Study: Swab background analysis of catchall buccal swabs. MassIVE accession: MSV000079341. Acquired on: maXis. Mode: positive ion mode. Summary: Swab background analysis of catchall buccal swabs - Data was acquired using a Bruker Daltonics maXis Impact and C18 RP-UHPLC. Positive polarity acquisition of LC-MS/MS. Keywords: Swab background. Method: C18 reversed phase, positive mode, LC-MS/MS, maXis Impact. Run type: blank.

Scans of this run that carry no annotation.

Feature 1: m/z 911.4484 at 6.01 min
111.0450 (199), 155.0713 (999), 157.0866 (414), 173.0819 (303), 201.1133 (582), 217.1080 (717), 261.1343 (268), 417.2123 (295), 433.2071 (793), 649.3065 (462)

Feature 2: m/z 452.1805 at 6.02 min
145.0181 (154), 155.0713 (999), 163.0284 (129), 173.0808 (151), 251.0808 (551), 273.0652 (314), 291.0753 (176), 361.1170 (251), 430.1679 (156), 452.1795 (437)

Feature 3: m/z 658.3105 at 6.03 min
111.0449 (205), 155.0713 (999), 173.0814 (722), 208.1022 (242), 217.1076 (691), 218.1100 (99), 261.1339 (154), 389.1814 (189), 433.2069 (275), 434.2092 (89)

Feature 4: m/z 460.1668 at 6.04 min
111.0446 (427), 155.0707 (999), 156.0752 (314), 160.9942 (266), 178.9993 (424), 189.0461 (342), 271.0257 (408), 289.0384 (869), 371.1683 (314), 377.0894 (907)

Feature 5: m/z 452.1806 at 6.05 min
127.0755 (152), 155.0708 (999), 163.0296 (269), 239.0900 (510), 251.0809 (442), 273.0645 (428), 291.0777 (201), 361.1176 (186), 430.1693 (168), 452.1786 (316)

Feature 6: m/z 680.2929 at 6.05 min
111.0442 (116), 155.0706 (377), 173.0807 (233), 217.1068 (233), 252.0873 (66), 361.1164 (114), 433.2079 (62), 489.1516 (76), 538.2180 (64), 680.2897 (999)

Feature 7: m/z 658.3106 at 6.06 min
111.0443 (406), 155.0704 (999), 173.0817 (681), 208.1022 (413), 217.1083 (805), 261.1362 (482), 433.2088 (385), 477.2321 (221), 655.2910 (332), 656.3049 (252)

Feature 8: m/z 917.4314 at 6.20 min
155.0715 (47), 217.1105 (67), 220.0846 (75), 239.0828 (65), 269.7637 (48), 419.1749 (55), 434.2200 (54), 543.4981 (49), 896.2590 (45), 917.4341 (999)

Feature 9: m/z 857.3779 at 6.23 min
111.0471 (48), 155.0702 (53), 186.0892 (44), 205.9206 (44), 239.0908 (368), 240.0925 (43), 318.6718 (39), 683.2767 (37), 854.3866 (65), 857.3757 (999)

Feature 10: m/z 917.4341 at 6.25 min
155.0695 (48), 217.1085 (17), 218.1157 (15), 433.2042 (36), 434.2077 (13), 576.2838 (13), 606.2834 (15), 643.9994 (15), 915.9283 (15), 917.4338 (999)

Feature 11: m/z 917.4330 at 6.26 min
89.0636 (8), 155.0699 (29), 173.0800 (14), 181.0254 (8), 217.1099 (17), 261.1421 (13), 433.2055 (8), 527.2398 (8), 551.2800 (8), 917.4343 (999)

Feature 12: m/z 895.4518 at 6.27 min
111.0447 (216), 155.0707 (999), 157.0863 (667), 173.0807 (506), 201.1119 (763), 217.1062 (694), 389.1785 (194), 417.2108 (385), 433.2079 (294), 633.3107 (303)

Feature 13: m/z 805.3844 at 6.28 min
111.0457 (222), 155.0701 (781), 173.0822 (276), 201.1144 (156), 217.1074 (192), 316.1559 (165), 336.1498 (134), 433.2039 (155), 794.3911 (153), 805.3806 (999)

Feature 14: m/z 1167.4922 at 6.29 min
133.0857 (7), 433.2043 (8), 435.1627 (8), 651.2852 (8), 741.6626 (9), 866.4206 (8), 920.9910 (7), 948.2628 (9), 1146.5184 (9), 1167.4930 (999)

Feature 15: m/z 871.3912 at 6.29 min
155.0708 (6), 173.0806 (6), 217.1067 (7), 850.4120 (5), 871.3920 (999)

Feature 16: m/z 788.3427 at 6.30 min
111.0434 (91), 155.0706 (252), 173.0805 (123), 217.1067 (129), 218.1096 (49), 261.1318 (63), 389.1813 (49), 433.2055 (95), 574.2585 (45), 788.3412 (999)

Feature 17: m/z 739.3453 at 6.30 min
111.0439 (55), 155.0708 (445), 173.0809 (149), 217.1078 (102), 261.1335 (58), 316.1494 (54), 728.3463 (94), 728.8527 (125), 729.3535 (59), 739.3422 (999)

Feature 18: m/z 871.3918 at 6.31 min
871.3919 (999)

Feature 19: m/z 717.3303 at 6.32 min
111.0449 (49), 155.0703 (345), 173.0814 (104), 208.1018 (35), 217.1071 (140), 336.1471 (50), 433.2048 (46), 706.3384 (84), 706.8391 (94), 717.3282 (999)

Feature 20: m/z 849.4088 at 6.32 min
111.0445 (244), 155.0706 (999), 173.0818 (707), 217.1074 (636), 227.1266 (139), 245.1404 (161), 345.1530 (156), 389.1791 (432), 433.2045 (285), 849.4078 (654)

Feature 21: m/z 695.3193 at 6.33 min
155.0703 (523), 173.0809 (118), 217.1073 (108), 261.1320 (57), 382.1884 (46), 684.3243 (98), 684.8281 (94), 692.3022 (59), 693.3184 (46), 695.3162 (999)

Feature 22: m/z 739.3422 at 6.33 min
111.0453 (68), 155.0701 (555), 173.0805 (123), 433.2079 (90), 620.3041 (77), 695.3123 (79), 695.8204 (109), 728.3461 (118), 728.8489 (92), 739.3410 (999)

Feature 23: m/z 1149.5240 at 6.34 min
155.0697 (12), 157.0867 (6), 201.1123 (5), 217.1079 (8), 433.2027 (13), 583.2524 (12), 583.7497 (6), 650.3058 (9), 1149.5251 (999)

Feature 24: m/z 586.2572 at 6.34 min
111.0445 (117), 155.0699 (288), 173.0799 (90), 201.1101 (137), 251.0795 (83), 273.0652 (106), 361.1153 (76), 583.2495 (111), 583.7490 (101), 586.2559 (999)

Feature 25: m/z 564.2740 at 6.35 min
111.0440 (351), 129.0912 (95), 155.0704 (999), 156.0742 (90), 157.0856 (121), 173.0810 (411), 201.1115 (217), 208.1015 (112), 217.1064 (330), 433.2049 (159)

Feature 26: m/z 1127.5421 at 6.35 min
155.0706 (999), 157.0856 (450), 201.1118 (732), 217.1069 (638), 261.1325 (322), 417.2097 (406), 433.2046 (915), 633.3094 (260), 649.3016 (586), 865.4026 (318)

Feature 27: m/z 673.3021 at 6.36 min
155.0704 (440), 156.0752 (81), 173.0781 (122), 184.0722 (91), 217.1053 (92), 433.2057 (80), 662.3072 (74), 662.8118 (85), 671.2875 (252), 673.2991 (999)

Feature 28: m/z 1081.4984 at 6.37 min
155.0704 (999), 173.0807 (250), 217.1067 (647), 389.1778 (209), 433.2041 (401), 605.2764 (112), 649.3028 (175), 650.3049 (77), 1037.4702 (109), 1081.4978 (946)

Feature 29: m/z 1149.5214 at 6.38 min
157.0867 (25), 262.1379 (36), 433.2045 (28), 560.2305 (86), 560.7292 (42), 561.2285 (33), 866.4163 (26), 1147.5068 (731), 1147.6770 (31), 1149.5212 (999)

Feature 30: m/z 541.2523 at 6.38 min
111.0436 (248), 155.0704 (999), 156.0728 (83), 173.0805 (456), 208.1011 (265), 217.1065 (342), 261.1319 (132), 316.1494 (99), 389.1788 (96), 433.2045 (80)

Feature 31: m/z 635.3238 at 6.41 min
111.0441 (455), 129.0911 (221), 155.0705 (772), 156.0738 (77), 157.0857 (391), 173.0804 (102), 201.1116 (999), 202.1157 (141), 217.1062 (233), 417.2100 (226)

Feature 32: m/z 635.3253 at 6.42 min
101.0597 (153), 111.0440 (535), 129.0915 (168), 155.0710 (744), 157.0860 (447), 173.0826 (160), 201.1127 (999), 202.1157 (171), 217.1068 (226), 417.2115 (183)

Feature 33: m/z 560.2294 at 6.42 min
155.0699 (999), 156.0729 (189), 173.0786 (189), 217.1078 (141), 251.0786 (471), 273.0648 (230), 291.0747 (150), 361.1165 (241), 538.2190 (129), 560.2277 (436)

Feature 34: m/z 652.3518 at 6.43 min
111.0440 (412), 129.0933 (131), 155.0709 (544), 157.0878 (411), 201.1136 (999), 217.1076 (185), 218.1079 (117), 309.1323 (99), 417.2122 (164), 650.3033 (96)

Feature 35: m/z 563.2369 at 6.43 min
155.0699 (999), 173.0807 (269), 251.0795 (397), 273.0639 (333), 291.0751 (335), 361.1176 (257), 560.2328 (246), 560.7304 (539), 561.2410 (261), 563.2366 (515)

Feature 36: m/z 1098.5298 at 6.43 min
155.0698 (984), 217.1056 (999), 261.1339 (343), 389.1800 (546), 433.2016 (514), 1081.4985 (651), 1082.5106 (412), 1083.5046 (572), 1095.0238 (363), 1098.5208 (328)

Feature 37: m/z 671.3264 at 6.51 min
89.0618 (726), 103.0741 (830), 144.0817 (650), 164.0326 (716), 173.0804 (999), 259.9762 (594), 285.0079 (679), 642.2755 (613), 669.3273 (764), 669.3938 (679)

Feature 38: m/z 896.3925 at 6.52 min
111.0450 (43), 155.0715 (182), 173.0801 (69), 217.1076 (161), 261.1332 (80), 361.1146 (46), 389.1774 (52), 433.2075 (127), 434.2118 (67), 896.3951 (999)

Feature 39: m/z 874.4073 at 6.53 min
155.0710 (999), 156.0743 (159), 173.0807 (537), 208.1042 (144), 217.1066 (737), 261.1345 (153), 389.1811 (345), 433.2067 (437), 434.2084 (180), 649.3052 (156)

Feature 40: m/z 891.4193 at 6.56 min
155.0711 (638), 217.1070 (363), 261.1336 (104), 433.2072 (153), 556.2708 (130), 649.2983 (102), 880.4368 (111), 881.4476 (100), 888.4008 (138), 891.4200 (999)

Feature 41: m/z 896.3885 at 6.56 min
147.0500 (216), 155.0710 (524), 173.0841 (503), 217.1093 (300), 251.0844 (267), 869.8914 (223), 891.9221 (334), 892.4276 (999), 892.9224 (295), 896.3942 (927)

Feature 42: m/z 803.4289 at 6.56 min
103.0775 (303), 111.0448 (227), 147.0994 (263), 155.0712 (659), 173.0774 (370), 201.1127 (251), 217.1091 (382), 309.2767 (246), 554.7632 (229), 803.4290 (999)

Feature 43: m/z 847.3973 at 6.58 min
155.0707 (564), 173.0802 (205), 217.1073 (103), 261.1340 (95), 316.1492 (105), 389.1806 (94), 433.2070 (91), 836.3998 (111), 836.9017 (137), 847.3904 (999)

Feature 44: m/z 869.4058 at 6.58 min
155.0714 (352), 173.0812 (265), 217.1084 (283), 261.1355 (160), 433.2113 (126), 534.2620 (153), 858.4151 (144), 858.9153 (174), 859.4244 (127), 869.4041 (999)

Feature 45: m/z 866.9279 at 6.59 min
155.0700 (999), 173.0808 (476), 208.1012 (254), 217.1081 (391), 261.1338 (184), 433.2058 (257), 825.3655 (177), 858.4166 (280), 858.9143 (240), 859.4190 (254)

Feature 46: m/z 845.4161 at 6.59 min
111.0432 (127), 155.0710 (999), 173.0803 (262), 217.1075 (337), 261.1357 (141), 316.1512 (126), 358.1594 (126), 836.3994 (331), 836.9000 (212), 837.4116 (178)

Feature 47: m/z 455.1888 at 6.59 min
119.0846 (38), 156.0723 (33), 165.9427 (32), 222.0681 (33), 234.1776 (35), 239.0886 (454), 240.0929 (52), 285.1280 (32), 315.1926 (40), 455.1892 (999)

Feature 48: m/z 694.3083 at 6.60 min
111.0426 (45), 155.0704 (90), 173.0822 (58), 201.1116 (38), 217.1053 (73), 433.2035 (31), 691.2943 (63), 691.8017 (49), 692.3050 (39), 694.3071 (999)

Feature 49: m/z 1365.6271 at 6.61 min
155.0694 (41), 173.0797 (15), 217.1092 (25), 281.1133 (20), 433.2073 (25), 435.1837 (17), 650.3124 (25), 865.4089 (16), 867.4131 (15), 1365.6273 (999)

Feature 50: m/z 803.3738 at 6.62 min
111.0445 (72), 155.0704 (336), 173.0810 (125), 217.1060 (104), 316.1503 (65), 389.1781 (63), 792.3770 (146), 792.8801 (88), 793.3807 (63), 803.3657 (999)

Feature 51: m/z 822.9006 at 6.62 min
111.0444 (246), 149.0956 (184), 155.0712 (999), 173.0820 (426), 208.0996 (178), 217.1088 (405), 389.1798 (153), 433.2058 (149), 814.3843 (365), 814.8896 (301)

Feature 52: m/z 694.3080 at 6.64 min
103.0760 (50), 111.0439 (91), 155.0717 (150), 173.0800 (84), 201.1121 (56), 217.1042 (47), 691.3016 (36), 691.8064 (55), 692.3074 (50), 694.3081 (999)

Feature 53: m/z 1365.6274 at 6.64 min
269.1175 (35), 280.1248 (37), 337.0988 (37), 434.2011 (46), 611.2633 (38), 781.3537 (39), 866.4295 (36), 1134.4092 (34), 1251.6301 (39), 1365.6267 (999)

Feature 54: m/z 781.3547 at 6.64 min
111.0441 (157), 155.0711 (446), 173.0818 (96), 184.0735 (67), 217.1074 (152), 261.1335 (58), 305.1584 (56), 770.8600 (59), 779.3396 (60), 781.3552 (999)

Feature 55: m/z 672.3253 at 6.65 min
101.0599 (314), 111.0440 (333), 155.0708 (999), 157.0866 (353), 173.0815 (462), 201.1113 (313), 217.1064 (635), 261.1335 (310), 389.1806 (205), 433.2054 (188)

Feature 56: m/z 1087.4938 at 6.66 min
104.0794 (8), 155.0719 (10), 173.0765 (9), 183.1051 (8), 217.1069 (13), 744.6466 (8), 1060.8351 (8), 1066.5204 (11), 1085.6287 (8), 1087.4957 (999)

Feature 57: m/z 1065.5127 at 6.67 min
155.0704 (999), 173.0817 (786), 217.1089 (919), 218.1098 (190), 389.1810 (501), 417.2176 (185), 433.2063 (535), 605.2856 (234), 633.3075 (172), 1065.5109 (768)

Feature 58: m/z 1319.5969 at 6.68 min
155.0719 (9), 217.1087 (7), 433.2104 (9), 668.2875 (20), 668.7852 (13), 669.2880 (8), 1297.6150 (7), 1298.6118 (14), 1299.6234 (11), 1319.5975 (999)

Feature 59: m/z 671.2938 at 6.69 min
155.0722 (398), 173.0829 (90), 217.1082 (79), 251.0816 (77), 273.0681 (64), 361.1196 (76), 668.2858 (177), 668.7886 (176), 669.2865 (138), 671.2930 (999)

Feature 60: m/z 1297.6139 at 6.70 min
155.0722 (999), 173.0835 (309), 217.1096 (758), 389.1832 (242), 433.2100 (460), 649.3116 (207), 650.3144 (110), 865.4100 (145), 1253.5895 (111), 1297.6150 (735)

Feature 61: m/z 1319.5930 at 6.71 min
155.0719 (13), 156.0755 (8), 217.1075 (13), 433.2087 (11), 668.2883 (14), 668.7882 (7), 1297.6106 (9), 1298.6139 (7), 1299.6210 (6), 1319.5933 (999)

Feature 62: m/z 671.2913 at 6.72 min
111.0439 (85), 155.0712 (277), 217.1073 (73), 251.0842 (108), 273.0670 (67), 361.1166 (87), 668.2817 (136), 668.7858 (150), 669.2874 (65), 671.2906 (999)

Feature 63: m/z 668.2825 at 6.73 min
155.0709 (999), 173.0831 (236), 217.1066 (131), 261.1378 (106), 291.0790 (127), 361.1148 (187), 430.6702 (127), 433.2144 (99), 646.2790 (119), 668.2853 (516)

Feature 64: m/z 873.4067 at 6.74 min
147.0488 (8), 172.0971 (6), 254.1003 (6), 559.6627 (6), 629.2850 (6), 870.8851 (6), 873.4077 (999)

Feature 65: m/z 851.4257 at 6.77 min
111.0432 (448), 129.0916 (271), 155.0702 (762), 157.0869 (598), 173.0827 (163), 201.1125 (999), 202.1168 (210), 217.1080 (320), 417.2103 (540), 633.3089 (147)

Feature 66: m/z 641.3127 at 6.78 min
83.0518 (40), 271.1127 (31), 309.2800 (39), 361.1109 (33), 467.2183 (40), 542.2332 (30), 556.2719 (32), 585.3299 (39), 639.3962 (30), 641.3121 (999)

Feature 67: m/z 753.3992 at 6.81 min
103.0204 (283), 103.0774 (879), 133.0864 (431), 173.0960 (290), 267.0000 (660), 268.9761 (336), 285.0064 (999), 311.0266 (364), 363.1937 (290), 745.3329 (301)

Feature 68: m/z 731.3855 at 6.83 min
103.0757 (250), 147.0484 (90), 147.1025 (106), 184.0735 (999), 267.0004 (170), 285.0113 (219), 286.0113 (110), 303.0237 (98), 311.0262 (150), 728.4227 (89)

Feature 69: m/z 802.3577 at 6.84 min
103.0746 (43), 111.0447 (84), 155.0708 (103), 173.0825 (73), 217.1041 (52), 261.1331 (33), 358.1591 (41), 799.3561 (46), 799.8449 (74), 802.3574 (999)

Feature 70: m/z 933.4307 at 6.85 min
111.0439 (97), 147.1023 (103), 155.0711 (634), 173.0819 (175), 217.1078 (208), 389.1837 (110), 433.2085 (212), 605.2681 (93), 922.4357 (191), 933.4300 (999)

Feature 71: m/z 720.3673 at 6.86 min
103.0752 (118), 147.1021 (76), 184.0752 (94), 267.0015 (79), 285.0109 (213), 493.2678 (98), 578.5189 (94), 717.3283 (154), 718.3304 (81), 720.3635 (999)

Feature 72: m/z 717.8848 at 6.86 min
103.0755 (999), 151.0874 (318), 184.0744 (453), 266.9992 (798), 267.9961 (355), 285.0090 (808), 287.0012 (313), 303.0241 (313), 407.2193 (432), 577.5200 (739)

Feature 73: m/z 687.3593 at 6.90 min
103.0747 (685), 147.0506 (242), 147.1009 (400), 239.0932 (251), 267.0000 (422), 285.0084 (999), 286.0109 (484), 312.0266 (221), 313.0477 (219), 407.2201 (295)

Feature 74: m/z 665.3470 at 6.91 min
103.0757 (999), 133.0887 (361), 147.1007 (452), 266.9997 (657), 268.9816 (327), 285.0092 (924), 286.0083 (325), 287.0046 (630), 311.0213 (340), 344.9683 (269)

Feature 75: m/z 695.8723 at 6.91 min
103.0744 (614), 155.0676 (431), 173.0815 (531), 217.1098 (382), 268.0065 (310), 285.0091 (999), 339.1534 (675), 495.2803 (368), 552.5345 (370), 694.0196 (433)

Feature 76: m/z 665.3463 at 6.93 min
103.0748 (494), 155.0710 (285), 266.9994 (506), 282.9921 (352), 285.0097 (999), 286.0096 (285), 287.0114 (251), 311.0242 (380), 663.2977 (357), 663.7888 (347)

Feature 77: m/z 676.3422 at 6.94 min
77.0090 (65), 103.0763 (238), 173.1015 (64), 184.0739 (155), 266.9984 (141), 275.1452 (78), 285.0091 (117), 286.0061 (77), 495.2827 (104), 676.3379 (999)

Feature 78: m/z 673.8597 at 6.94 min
103.0774 (192), 184.0741 (393), 275.1423 (154), 282.9936 (153), 285.0091 (359), 311.2607 (167), 363.2010 (172), 671.2876 (999), 671.4158 (158), 672.2875 (325)

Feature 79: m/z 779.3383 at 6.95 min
155.0711 (252), 156.0759 (46), 173.0806 (70), 251.0805 (42), 768.3438 (43), 768.8444 (55), 776.3276 (129), 776.8284 (124), 777.3302 (91), 779.3381 (999)

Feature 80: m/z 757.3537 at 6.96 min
111.0446 (142), 155.0708 (999), 156.0734 (120), 173.0812 (411), 184.0733 (298), 208.1023 (177), 217.1075 (331), 316.1507 (134), 389.1802 (196), 433.2078 (267)

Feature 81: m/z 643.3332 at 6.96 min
103.0750 (653), 147.0463 (174), 267.0022 (417), 268.9806 (180), 275.1496 (211), 285.0063 (999), 286.0096 (197), 303.0204 (180), 311.0232 (186), 363.1967 (239)

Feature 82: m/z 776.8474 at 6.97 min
103.0757 (314), 111.0454 (446), 155.0703 (999), 156.0751 (230), 173.0803 (212), 251.0831 (273), 261.1345 (198), 285.0133 (391), 451.2573 (212), 773.4822 (249)

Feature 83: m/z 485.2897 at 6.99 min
165.0910 (58), 172.0982 (184), 177.1113 (75), 186.1155 (74), 254.0981 (112), 359.2057 (65), 451.2207 (83), 463.2517 (56), 482.7861 (101), 485.2883 (999)

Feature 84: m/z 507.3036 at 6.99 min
77.0387 (56), 133.0858 (75), 142.0603 (72), 239.0910 (119), 291.2305 (90), 363.1737 (86), 407.2053 (99), 451.2331 (120), 504.7925 (61), 507.3026 (999)

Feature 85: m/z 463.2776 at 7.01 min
85.1045 (62), 121.0656 (150), 139.0714 (58), 170.0892 (64), 239.0895 (60), 247.2014 (58), 375.1965 (64), 407.2031 (71), 460.2755 (102), 463.2771 (999)

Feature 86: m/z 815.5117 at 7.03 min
89.0592 (11), 103.0748 (11), 133.0850 (12), 177.1098 (10), 178.1161 (9), 217.1045 (13), 248.2105 (10), 291.2302 (10), 794.5441 (8), 815.5108 (999)

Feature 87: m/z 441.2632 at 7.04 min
113.0575 (149), 121.0640 (137), 172.1006 (180), 214.1197 (156), 304.1513 (126), 375.2016 (199), 418.8256 (133), 438.2586 (124), 438.7642 (128), 441.2611 (999)

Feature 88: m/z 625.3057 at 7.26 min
103.0758 (32), 393.9692 (40), 475.9923 (32), 477.9885 (50), 540.0068 (150), 541.0074 (40), 558.0165 (58), 622.0281 (999), 623.0305 (312), 625.3043 (134)

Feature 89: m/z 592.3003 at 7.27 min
89.0594 (547), 103.0749 (898), 147.0486 (651), 147.1022 (522), 266.9983 (646), 285.0098 (616), 286.0087 (555), 291.2318 (462), 297.0464 (999), 301.0361 (527)

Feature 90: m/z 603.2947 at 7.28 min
103.0756 (152), 147.1011 (152), 151.0861 (84), 248.0720 (49), 285.0085 (155), 297.0475 (95), 298.0468 (85), 309.0439 (97), 359.0274 (157), 603.2906 (999)

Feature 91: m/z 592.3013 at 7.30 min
103.0754 (999), 133.0860 (367), 164.0307 (246), 247.2058 (198), 266.9983 (477), 283.0317 (354), 285.0067 (363), 297.0476 (739), 341.0797 (313), 583.3328 (238)

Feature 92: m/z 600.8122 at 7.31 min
103.0751 (857), 147.1036 (625), 151.0825 (480), 267.0002 (943), 285.0097 (857), 297.0474 (999), 309.0435 (454), 341.0669 (382), 359.0218 (465), 583.3286 (599)

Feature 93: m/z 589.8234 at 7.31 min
103.0758 (537), 147.0478 (348), 173.0370 (240), 267.9980 (352), 283.0271 (271), 285.0103 (999), 286.0128 (267), 297.0488 (255), 298.0474 (236), 319.1662 (255)

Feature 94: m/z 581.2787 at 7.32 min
103.0756 (227), 147.0469 (69), 147.1027 (64), 266.9969 (77), 267.9976 (63), 283.0329 (73), 285.0117 (106), 297.0456 (109), 309.0469 (122), 581.2775 (999)

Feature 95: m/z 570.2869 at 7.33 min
103.0760 (861), 147.0475 (599), 266.9991 (515), 285.0097 (923), 286.0106 (726), 297.0476 (999), 298.0478 (460), 299.0439 (411), 309.0473 (449), 363.2003 (313)

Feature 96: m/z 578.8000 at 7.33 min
103.0748 (710), 147.0504 (191), 147.1010 (190), 266.9978 (306), 283.0301 (307), 285.0097 (617), 286.0115 (245), 297.0450 (999), 309.0495 (255), 359.0302 (189)

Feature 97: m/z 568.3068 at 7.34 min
103.0757 (999), 147.0476 (394), 147.1034 (214), 283.0284 (407), 285.0110 (631), 297.0473 (528), 298.0470 (255), 299.0524 (255), 309.0454 (372), 363.1978 (298)

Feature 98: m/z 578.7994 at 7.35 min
103.0744 (999), 147.0993 (332), 266.9984 (362), 283.0309 (501), 285.0094 (852), 297.0451 (925), 298.0458 (244), 303.0185 (457), 341.0607 (268), 539.3036 (250)

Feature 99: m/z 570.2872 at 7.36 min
103.0745 (999), 147.0473 (557), 147.0996 (380), 191.1246 (333), 285.0137 (916), 286.0127 (315), 297.0448 (648), 341.0233 (317), 359.0323 (385), 539.2974 (317)

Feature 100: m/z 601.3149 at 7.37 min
103.0751 (735), 133.0874 (739), 147.1000 (723), 172.0981 (532), 177.0378 (368), 266.9984 (388), 285.0111 (999), 297.0450 (576), 311.0571 (368), 407.2275 (408)
